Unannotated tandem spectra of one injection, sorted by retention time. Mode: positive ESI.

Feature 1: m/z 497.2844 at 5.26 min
144.0798 2
236.1348 100
237.1369 8
325.2041 3
371.2137 7
393.2901 13
409.2865 75
410.2899 19
411.2892 3
480.3625 8
482.3839 9
483.3854 4
495.2743 3
497.2819 14

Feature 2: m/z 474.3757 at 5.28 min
144.0798 6
185.0789 2
236.1347 100
237.1379 14
238.1357 3
251.0303 3
313.2647 2
456.3662 12
457.3712 3
471.3203 2
474.3739 69

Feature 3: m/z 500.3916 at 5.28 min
144.0797 4
162.0917 2
236.1346 100
237.1379 12
482.3806 12
483.3836 4
500.3915 50

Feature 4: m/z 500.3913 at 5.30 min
144.0804 4
162.0926 2
236.1347 100
237.1381 13
482.3795 9
483.3835 3
500.3911 35

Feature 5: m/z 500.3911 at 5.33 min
144.0809 5
162.0910 5
236.1347 100
237.1365 12
453.2936 3
479.2676 2
480.3658 3
481.3690 2
482.3812 6
483.3832 4
497.2816 7
498.2948 2
498.3759 12
500.3923 38

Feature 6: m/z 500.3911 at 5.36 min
144.0800 5
236.1345 100
237.1386 12
482.3815 17
483.3853 4
498.3758 3
500.3914 84

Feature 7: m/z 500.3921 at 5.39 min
95.0577 3
144.0802 4
162.0913 3
199.0865 2
200.0703 3
236.1347 100
237.1387 14
243.0806 5
244.0906 2
339.2854 3
438.3903 3
480.3666 3
481.3660 2
482.3804 13
483.3842 3
497.2835 5
497.3297 3
498.2949 5
498.3752 12
500.3908 81

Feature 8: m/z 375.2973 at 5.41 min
157.0811 32
158.0815 7
181.0806 7
183.0973 14
185.1139 7
193.0815 12
195.0998 29
196.1079 8
197.1187 7
198.1176 9
208.1069 16
209.1156 32
210.1193 8
211.1326 17
219.1005 7
221.1175 7
222.1224 17
223.1331 22
234.1265 17
235.1324 45
236.1375 17
237.1423 8
249.1497 61
250.1565 68
251.1656 57
263.1653 8
291.1971 8
375.2965 100

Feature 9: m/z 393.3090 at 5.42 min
69.0387 16
119.0614 13
157.0807 37
158.0857 13
181.0807 14
183.0987 16
193.0827 9
194.0928 11
195.1025 17
197.1149 15
207.0993 14
208.1069 19
209.1161 46
210.1222 22
211.1308 20
221.1164 18
222.1230 18
223.1298 16
234.1251 25
235.1320 61
236.1340 9
249.1501 100
250.1568 60
251.1644 48
252.1682 11
305.2156 17
375.2982 68
376.3000 14

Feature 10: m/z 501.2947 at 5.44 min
81.0401 11
93.0433 7
109.0772 11
123.0186 7
128.0101 20
130.0272 29
138.0337 8
139.0178 6
149.1126 7
154.0297 8
192.0501 15
218.0266 7
220.0450 44
222.0582 17
236.1357 100
237.1399 9
246.1324 7
260.0794 8
264.0387 25
266.0510 21
359.1997 7
371.2364 6
437.1950 5
438.2614 12
439.2474 6
498.3701 12
499.3007 7
499.3824 19

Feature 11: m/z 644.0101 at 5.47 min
227.0389 6
236.1315 6
269.0518 12
287.0649 4
313.0459 10
314.0484 3
331.0544 8
351.2780 6
352.2771 2
537.3307 4
556.3530 3
557.3580 2
579.3474 3
597.3160 3
597.3611 25
598.3643 13
641.3532 100
642.3535 41
642.4278 4
644.0084 3

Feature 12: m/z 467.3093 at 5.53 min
119.0615 9
121.0779 7
123.0968 5
135.0567 5
135.0934 10
145.0816 7
147.0968 9
157.0806 7
161.1120 11
177.1462 7
187.1318 5
188.1345 5
233.1382 100
234.1412 5
253.1772 6
285.1737 21
286.1751 8
287.1917 5
309.2060 5
338.2050 6
388.2816 9
404.3058 5
422.3182 12
433.2913 7
450.3202 16
451.3125 11
465.2962 19
467.3088 22

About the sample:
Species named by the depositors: Several mushrooms species
MS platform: impact HD
Material: mushroom fruiting body tissue
Extract: methanol
Setting: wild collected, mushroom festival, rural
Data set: Mount Pisgah Mushrooms 2019 Samples
Keywords: Mushrooms, Mount Pisgah
